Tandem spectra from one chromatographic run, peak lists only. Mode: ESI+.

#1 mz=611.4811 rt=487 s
345.2136:175
357.2179:107
359.1747:126
387.2746:120
495.3495:112
497.3575:146
549.1796:110
599.3804:107
608.4586:334
608.7481:760
609.0845:717
609.4235:1000
609.7577:345

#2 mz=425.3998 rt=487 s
105.0694:341
107.0852:411
109.0669:372
117.0841:419
119.0842:457
123.1136:333
131.0880:341
131.1075:364
137.1293:372
141.0645:349
145.0651:357
145.1106:450
149.0948:380
149.1337:434
152.0571:357
157.0996:480
159.1150:659
163.1173:426
163.1535:426
166.8610:349
167.9699:372
169.1003:372
173.0990:403
175.1138:357
187.1022:697
201.1275:341
216.1719:380
271.2053:372
287.2701:380
293.0896:411
327.2866:372
342.3386:341
357.7289:341
361.0879:333
393.3628:434
411.3622:1000

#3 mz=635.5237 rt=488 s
63.0894:112
90.9890:123
119.0829:104
137.0617:108
147.1129:106
158.9608:104
164.9375:112
211.0965:365
212.1154:188
225.0678:117
226.9477:108
251.0925:104
275.1427:125
292.1269:106
327.2902:112
349.1680:229
360.2231:127
370.2673:104
377.2389:121
391.3141:164
407.3086:132
416.3897:106
459.3611:106
477.3504:112
491.8380:117
492.0189:106
527.7880:130
533.3649:104
575.4000:110
604.4054:104
617.4405:186
629.2062:162
632.4362:205
633.4313:1000
633.8586:106
633.9287:114

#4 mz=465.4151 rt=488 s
124.9562:288
207.1400:384
267.1208:781
269.2538:630
327.2146:452
333.1985:370
337.2361:343
362.3057:493
365.3666:644
374.0382:425
375.1697:630
423.3123:260
426.3412:370
429.9745:398
433.2630:398
438.3899:343
459.1140:329
463.2582:1000
463.3454:384

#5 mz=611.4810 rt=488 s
608.4191:320
608.4628:300
608.7487:763
609.0817:1000
609.4189:751

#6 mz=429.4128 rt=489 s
105.0691:232
107.0851:598
117.0729:259
119.0869:551
121.0658:289
121.1047:272
131.0838:299
135.0785:282
143.0853:402
145.0964:548
147.1143:428
157.1023:1000
159.1163:734
161.0961:349
161.1305:269
163.1127:399
165.1291:276
171.1172:412
173.1327:306
175.1102:462
176.1176:226
183.1169:232
185.1351:236
189.1300:299
190.1598:269
201.1187:246
214.1664:232
215.1738:276
225.1568:262
247.2393:236
253.1952:246
271.2080:422
369.3074:478
393.3441:634
411.3621:694
412.3609:326

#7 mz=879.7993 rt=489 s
139.0313:49
143.1078:48
151.0706:52
190.0803:51
243.1093:71
261.1453:53
315.1553:48
321.1995:54
373.2541:59
401.9398:48
420.4737:51
443.3034:50
449.1936:71
449.3604:61
451.3534:1000
452.3561:247
452.4023:49
463.2521:57
465.5018:48
469.3645:157
511.3575:71
548.3273:59
553.3519:63
585.3560:72
587.3725:61
597.4348:87
611.4342:81
623.3540:51
718.6560:50
741.4962:69
808.6039:105
875.6027:65
876.5823:99
877.3829:81
877.5452:108
877.6205:95

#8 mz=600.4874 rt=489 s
117.0878:249
173.1533:1000
174.1542:241
213.1565:152
231.1962:541
233.1691:135
289.2328:221
317.1664:259
318.1798:190
319.1875:137
329.2395:165
333.1650:152
333.2204:142
343.1734:135
343.2220:287
343.2727:173
345.1607:188
345.2034:642
346.2113:147
359.2199:140
427.3045:190
429.2766:190
449.5477:142
465.3705:147
487.3202:152
499.3594:137
533.3809:147
541.2349:140
545.3906:168
597.2675:249
597.4422:264
598.3149:137
598.4104:203
598.4437:282
598.8792:140
598.9133:140

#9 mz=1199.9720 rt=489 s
67.9137:586
68.9847:586
107.0412:586
129.9919:643
158.9655:829
203.1360:614
216.9235:628
226.9494:714
248.1362:614
279.1285:785
283.2098:628
283.2633:614
293.2054:628
428.9567:600
430.9028:586
465.8580:729
519.0803:643
573.4131:628
574.9900:586
577.1664:686
589.3791:586
593.4316:657
646.4014:671
647.4795:614
650.4371:914
661.4326:686
662.3177:586
663.4492:586
725.4261:1000
737.5358:785
772.5221:671
867.6452:785
1175.5728:600
1197.6984:757
1197.8079:872
1197.8632:729

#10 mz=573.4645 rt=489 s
315.1597:49
317.1723:1000
318.1757:283
571.3945:41

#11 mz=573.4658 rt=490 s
139.1138:45
315.1550:60
317.1735:1000
318.1740:188
319.1856:47
571.3947:76
571.4367:48

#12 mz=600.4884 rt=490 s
173.1547:402
185.1360:235
185.1591:127
214.1538:252
226.9494:187
231.1956:373
231.2469:113
233.1195:246
248.0868:121
277.1133:115
317.1693:273
319.2016:156
319.2379:121
331.1519:113
343.2269:227
345.2038:1000
346.2072:294
347.2233:179
347.2802:154
362.1138:131
371.2397:202
378.9396:144
387.2776:154
429.2917:194
445.3247:131
469.3414:140
485.3637:177
487.3318:185
531.4140:115
543.3972:154
596.8972:187
597.4444:267
598.4028:323

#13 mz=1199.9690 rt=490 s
158.9666:512
196.1742:712
226.9508:1000
233.1134:525
264.9356:538
265.9645:925
299.1369:563
319.1829:512
344.0711:538
407.2188:550
425.9156:512
430.9619:600
503.2701:663
510.3567:500
520.9637:550
525.1979:563
525.3164:625
548.3568:500
591.4005:500
602.4875:512
609.3354:675
616.3455:525
623.4650:500
659.4517:575
663.4223:638
722.4319:500
731.4822:512
750.4980:575
856.8336:525
861.5433:525
1019.3807:525
1067.4976:512
1076.6179:500
1123.1295:500
1197.8158:788
1197.8757:550

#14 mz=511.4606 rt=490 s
93.0686:505
107.9652:476
112.0446:369
128.9582:272
158.0746:417
160.9654:350
199.0899:291
200.9626:398
219.0856:398
222.1514:243
231.1018:320
233.0800:456
233.1529:495
237.1996:563
267.1638:417
283.1202:233
346.1916:350
348.1516:359
382.9839:282
392.2270:243
412.0161:388
441.3051:437
442.3054:330
443.2469:301
443.3143:1000
444.3174:320
444.3696:350
445.3217:301
463.4118:369
465.3683:408
473.1887:388
489.0563:301
497.3499:340
509.3976:330

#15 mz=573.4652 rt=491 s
317.1721:1000
318.1749:270

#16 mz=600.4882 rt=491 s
115.1139:180
159.1422:92
173.1527:253
174.1568:84
185.1370:183
214.1537:141
231.1968:109
261.1483:113
299.1709:90
311.2126:171
315.1602:81
317.1732:1000
318.1761:96
319.1890:168
343.2182:124
345.2018:408
346.2105:85
365.1270:81
369.2607:109
371.2534:98
429.2860:104
445.3160:84
469.3318:113
485.3731:106
487.3311:79
529.3955:101
543.3887:101
575.7160:93
596.9037:98
597.4227:329
598.4445:203

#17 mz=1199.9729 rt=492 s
179.1047:455
200.9543:511
226.9517:777
266.9621:444
286.9808:555
323.1524:522
349.1983:467
351.1967:578
353.1820:478
362.9691:500
369.1706:533
381.1992:444
404.6781:444
406.6767:444
448.3561:489
450.0504:533
543.3154:444
629.2324:489
648.4922:600
736.9937:455
743.5511:522
786.5200:489
793.5065:555
871.5698:522
961.2009:478
977.0424:544
999.1890:478
1014.6486:455
1022.0096:744
1082.2092:455
1118.1621:478
1125.1483:467
1173.0057:544
1184.2429:489
1196.6683:467
1197.8459:1000

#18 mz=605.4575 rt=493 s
81.9516:156
106.0745:156
119.0765:166
135.0486:192
151.0726:160
161.0574:281
179.0718:329
189.0519:323
191.1072:156
199.0081:195
207.0638:706
225.0739:386
226.0810:156
226.9538:201
237.1103:160
261.1243:185
264.1329:156
269.1856:160
299.1486:156
308.1942:160
318.1712:163
320.1981:310
321.1407:220
323.1778:169
324.2469:172
387.2249:160
433.2576:230
441.1009:160
469.3188:201
471.3598:160
493.2737:339
494.2834:160
545.3788:534
546.3751:188
546.4203:240
603.4211:1000

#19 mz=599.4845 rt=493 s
99.9338:69
115.1141:79
137.0782:86
138.1068:71
163.0735:65
167.0705:66
173.0961:75
191.0578:66
217.0499:81
267.2023:66
280.9756:68
307.1234:75
315.1596:153
317.1720:1000
318.1764:245
319.1780:163
321.1927:88
341.1644:101
343.2631:75
345.9800:76
346.2094:76
347.2223:69
348.2326:97
429.2619:121
443.3130:94
461.3627:85
462.2687:72
471.3382:69
485.3527:101
487.3077:95
511.4883:76
562.9050:68
596.4050:206
596.9117:182
597.4077:223
597.4428:85

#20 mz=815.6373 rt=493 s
158.9656:280
163.0735:324
255.1137:313
305.1402:324
319.1873:313
365.1387:390
366.1353:313
417.3889:286
418.3483:280
419.2639:280
428.2614:363
514.3076:335
530.4736:286
593.4176:319
639.9518:280
681.4149:352
695.4866:297
749.0101:308
764.4689:352
765.4864:352
786.5807:280
792.9850:330
795.5574:319
807.6164:308
812.0196:478
812.0906:297
812.4885:280
812.6082:357
812.9965:297
813.4289:368
813.5748:1000
813.8976:346

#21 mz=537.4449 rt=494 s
129.9897:223
130.9915:256
153.0520:167
156.0929:172
158.9581:223
181.1275:177
199.1147:191
226.9478:195
276.0541:181
282.2136:177
283.1765:237
295.2317:195
299.3117:167
319.2497:214
327.0855:181
327.2253:200
363.2415:158
369.2047:223
389.2388:200
402.2373:195
415.4168:233
436.2031:209
450.2989:195
469.3237:214
471.4331:163
472.3838:191
475.3921:177
477.0410:186
477.3614:186
490.2654:158
493.4275:181
518.6640:181
534.4197:409
534.4518:246
535.3942:1000
535.5040:195

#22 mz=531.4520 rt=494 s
128.0607:50
129.0596:53
153.0742:63
158.9556:76
159.1161:62
195.1085:68
204.1436:63
213.1566:58
237.9224:56
246.7413:53
249.1531:63
260.9013:75
261.1457:95
273.1806:72
274.0655:68
275.1617:1000
275.2032:98
276.1662:167
277.1681:96
279.1617:58
281.1823:58
301.1827:55
303.9429:66
315.1944:52
317.2454:63
319.2177:86
374.3348:46
401.2329:66
462.3798:53
463.3506:62
466.3521:58
528.3780:55
528.4300:49
528.4774:75
529.3790:86
529.4587:66

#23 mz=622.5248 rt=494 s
78.9517:307
109.0961:264
111.0384:270
121.1019:331
127.0359:282
177.0956:288
199.1050:288
215.0888:448
217.2054:295
223.1271:307
243.1148:338
245.1559:301
249.1398:448
261.1584:282
284.1578:344
286.1166:307
290.1220:270
311.2844:270
335.1763:816
336.1826:380
356.1627:454
363.2302:583
395.3554:270
426.2419:282
453.3380:270
453.3761:301
513.3519:276
519.3979:307
534.0060:313
550.3411:288
589.9011:307
595.0269:288
603.4218:380
618.4985:313
619.4477:1000
620.4562:804

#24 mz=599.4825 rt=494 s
58.9457:120
110.0307:93
151.9715:95
157.0484:110
182.1298:93
193.1192:177
212.0925:118
236.8072:97
259.1410:103
261.1491:95
275.1760:118
288.2823:101
297.2785:110
301.1827:105
311.2212:95
317.1723:1000
318.1761:150
319.1817:171
319.2177:97
321.2318:108
329.0052:124
346.2212:99
347.1928:108
362.3439:146
438.3196:99
489.3412:95
492.3856:129
497.3666:99
573.3901:114
583.4709:108
596.4050:228
596.4802:99
596.9073:141
597.4032:192
597.4319:249
597.8942:167

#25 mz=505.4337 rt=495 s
133.1052:360
154.9918:423
179.1072:351
184.8866:811
221.1059:351
223.1360:279
226.2150:360
227.1971:369
235.1333:360
236.1314:297
247.1257:306
248.1364:369
249.0582:432
249.1452:360
268.1596:333
283.1497:234
305.7066:405
320.1528:297
349.1200:252
379.3841:306
390.1967:288
401.2408:270
405.2660:423
421.2777:270
435.3479:207
441.3030:513
446.2570:207
468.8935:243
472.2409:306
501.9182:207
502.2390:369
502.3605:351
502.3995:207
503.3002:306
503.3869:1000

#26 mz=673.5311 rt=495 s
206.1430:168
214.9167:204
226.9534:368
239.1324:172
265.9720:232
274.1906:210
282.2504:168
317.1728:407
319.1472:172
320.2062:183
335.2383:179
341.3205:193
361.2280:312
371.2440:207
399.2067:168
415.2077:175
417.2266:1000
418.2247:291
419.2374:340
419.2691:246
467.2844:179
481.3855:228
515.3740:253
531.4358:267
537.4003:295
561.3734:183
563.2824:189
575.3672:186
606.4292:186
619.9137:172
640.4426:319
648.1220:183
669.4879:404
670.4590:355
670.5038:295
671.4913:516

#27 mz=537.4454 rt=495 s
129.9879:283
131.0824:160
158.9630:117
159.0005:114
174.1230:108
181.0898:114
235.1300:111
242.2869:145
249.1552:142
267.9567:126
279.1584:121
281.3088:117
283.1770:187
354.2472:108
363.2564:114
401.6907:139
409.0896:114
410.6557:114
424.3686:135
446.9206:132
447.3411:105
471.3491:135
489.3495:142
489.5827:124
490.3530:121
497.2907:114
499.3105:148
501.6549:111
505.8369:111
533.4175:154
534.2491:111
534.3757:151
534.4560:154
534.9066:114
534.9894:126
535.3991:1000

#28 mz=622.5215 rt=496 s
47.9256:273
93.0683:242
98.0367:222
127.0298:237
128.0381:258
137.0548:258
149.1580:247
156.0704:232
186.9432:273
188.9415:222
206.1285:258
240.9648:268
246.1167:227
249.1396:247
255.1230:258
261.1201:242
261.1581:258
263.1253:237
304.2096:227
309.2070:242
312.3023:227
316.2435:227
335.1797:510
337.2325:258
356.1677:308
383.2240:268
417.7949:237
433.8883:227
450.3618:227
551.4032:227
564.4388:227
580.3812:273
618.9206:263
619.4538:1000
620.4640:465
620.5019:505

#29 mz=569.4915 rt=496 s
90.9757:64
121.0943:70
125.0563:57
144.0800:58
158.9627:108
175.0347:66
179.0658:57
181.1273:83
197.1301:57
202.1792:83
215.1352:108
226.9512:104
226.9841:60
259.2784:72
261.1035:76
268.1749:61
305.2371:70
310.2079:73
311.1157:69
312.2707:55
315.1548:83
316.1550:131
317.1717:1000
318.1736:93
327.2147:55
343.2111:63
434.2114:57
445.3707:66
485.2233:58
499.3860:72
501.3165:58
505.4055:63
551.2833:63
558.7321:63
567.4174:228
567.8881:58

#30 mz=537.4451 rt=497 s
105.0714:137
127.1311:134
133.0963:126
147.0819:120
159.0361:114
179.8775:140
182.9603:129
226.9488:181
235.0483:140
249.1057:129
269.1632:152
270.2245:129
280.1834:117
283.2875:123
285.1725:222
322.8347:123
355.2969:120
360.8354:137
369.2064:231
370.2210:146
386.0721:120
401.3013:152
409.1390:120
425.2387:129
436.9476:161
442.2217:123
459.3965:152
471.3400:190
471.4124:114
491.0019:143
491.2443:126
495.2013:132
497.2792:485
498.2795:137
499.7519:167
535.3964:1000

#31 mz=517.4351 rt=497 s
233.1157:1000
234.1162:203
235.1245:43
261.1447:64
515.3782:58

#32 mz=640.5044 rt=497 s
115.0578:342
224.1416:396
227.0836:416
243.9385:329
261.1588:611
278.2528:336
317.1716:732
355.1545:403
357.0608:369
359.2194:403
365.1300:416
367.3812:369
370.2492:336
385.2388:457
401.2328:349
443.2468:356
474.5349:383
537.3959:457
571.3813:396
573.4119:577
575.3593:685
587.2584:463
615.9800:349
620.7469:322
628.2606:362
636.4766:389
636.9488:369
637.4573:705
637.5245:477
638.0779:336
638.4573:1000
638.5404:564
638.6024:423

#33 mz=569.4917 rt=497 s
88.0374:116
126.9831:122
137.0947:113
147.1138:192
158.9593:244
161.1319:160
163.1068:122
179.0676:110
212.1479:116
241.1637:163
255.1809:119
273.3060:116
274.1647:116
281.1995:116
301.1280:125
310.2963:116
311.2358:140
314.1967:169
315.1635:142
317.1723:1000
317.2141:177
318.1782:122
326.2163:119
343.2895:148
426.3876:122
437.4299:160
453.3346:180
538.3676:119
566.4015:122
566.4731:131
567.4129:392
567.4513:186
567.5139:128
567.7096:125
567.8860:131

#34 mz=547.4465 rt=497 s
109.0215:131
139.0692:138
158.9609:216
164.0428:205
175.1483:231
193.1196:175
224.8984:216
247.2262:142
261.1537:198
262.1462:149
263.1610:145
264.1625:138
264.2724:160
273.1844:138
277.2155:198
283.2440:138
284.9802:134
289.1739:321
291.1871:153
295.2162:175
298.2810:205
307.1761:131
336.1862:142
385.2989:149
389.3141:183
393.2910:145
406.3564:145
455.2928:149
475.3799:142
480.3777:164
483.2992:138
535.7546:145
543.3483:134
545.3961:1000
545.8933:198

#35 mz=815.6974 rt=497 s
179.9121:283
217.1267:259
260.2342:239
268.1202:249
294.1706:239
305.1294:400
334.2093:244
342.2218:254
343.1421:259
379.2492:278
420.2506:259
461.2781:254
485.2876:356
489.3333:264
501.2867:317
515.3755:347
525.3117:283
531.2809:244
532.4458:254
533.2830:239
537.3548:254
537.4089:322
559.3192:259
563.3491:342
594.6691:254
631.0250:244
659.4649:259
675.3666:254
741.5552:249
785.5004:288
797.5399:244
811.6125:273
813.5043:356
813.5754:1000

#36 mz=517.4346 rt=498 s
54.0458:43
96.0872:41
105.0673:50
107.0846:48
109.1024:53
113.0571:48
115.0214:48
125.0565:48
133.0961:51
166.8279:43
174.1102:45
216.2220:60
219.0959:53
232.1032:70
233.1138:1000
234.1230:157
235.1300:131
236.1591:50
251.1357:59
260.1281:44
261.1458:45
273.1086:48
291.1902:54
316.8845:50
365.2267:43
406.3159:41
501.3831:61
509.0675:43
514.3846:44
515.3823:57

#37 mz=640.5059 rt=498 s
158.9657:261
170.1732:256
209.0813:333
252.8828:275
255.2314:246
358.2112:261
366.9274:290
369.2700:251
513.7985:305
537.3823:787
569.4043:295
571.4060:319
573.3961:483
577.4662:266
599.4498:251
606.5475:314
621.1675:266
637.4501:995
637.4968:498
637.5118:478
638.4377:483
638.4742:1000
638.6583:329

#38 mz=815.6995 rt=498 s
95.0879:348
109.1045:329
113.0613:323
197.9941:342
210.8983:342
223.0976:342
226.9503:329
261.1475:392
277.1411:329
300.1726:335
317.1996:437
331.1985:316
335.1585:386
347.1390:329
368.2160:386
379.1869:316
473.3605:538
474.3958:310
477.3480:449
485.2899:310
506.3925:361
507.4178:367
515.3367:361
519.3168:316
529.3641:373
531.3456:437
537.4035:430
573.4089:316
660.9582:399
680.4917:380
811.5637:380
812.4763:386
812.5847:310
813.5873:1000

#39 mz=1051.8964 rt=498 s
537.3944:1000
538.3964:279
539.3933:167
1049.6890:58

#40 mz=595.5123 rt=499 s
142.0562:280
149.1364:325
151.1490:299
169.0544:280
177.1566:331
181.0045:344
185.1345:306
217.0415:319
249.1431:274
257.2017:293
260.1986:293
262.2459:325
265.9688:274
273.1710:287
313.1937:535
314.1918:293
315.1629:306
315.1990:331
317.1729:688
320.8509:306
341.1754:319
341.2066:312
345.2114:287
355.2179:274
394.2810:280
444.2601:319
457.3372:682
458.3354:414
459.2682:274
474.2875:312
544.3866:280
556.3478:325
592.3928:370
592.4541:331
593.1129:331
593.4257:1000

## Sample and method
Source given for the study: LapTop
MS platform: maXis
Study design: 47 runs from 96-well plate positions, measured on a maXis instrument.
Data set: LapTop v2
Accession: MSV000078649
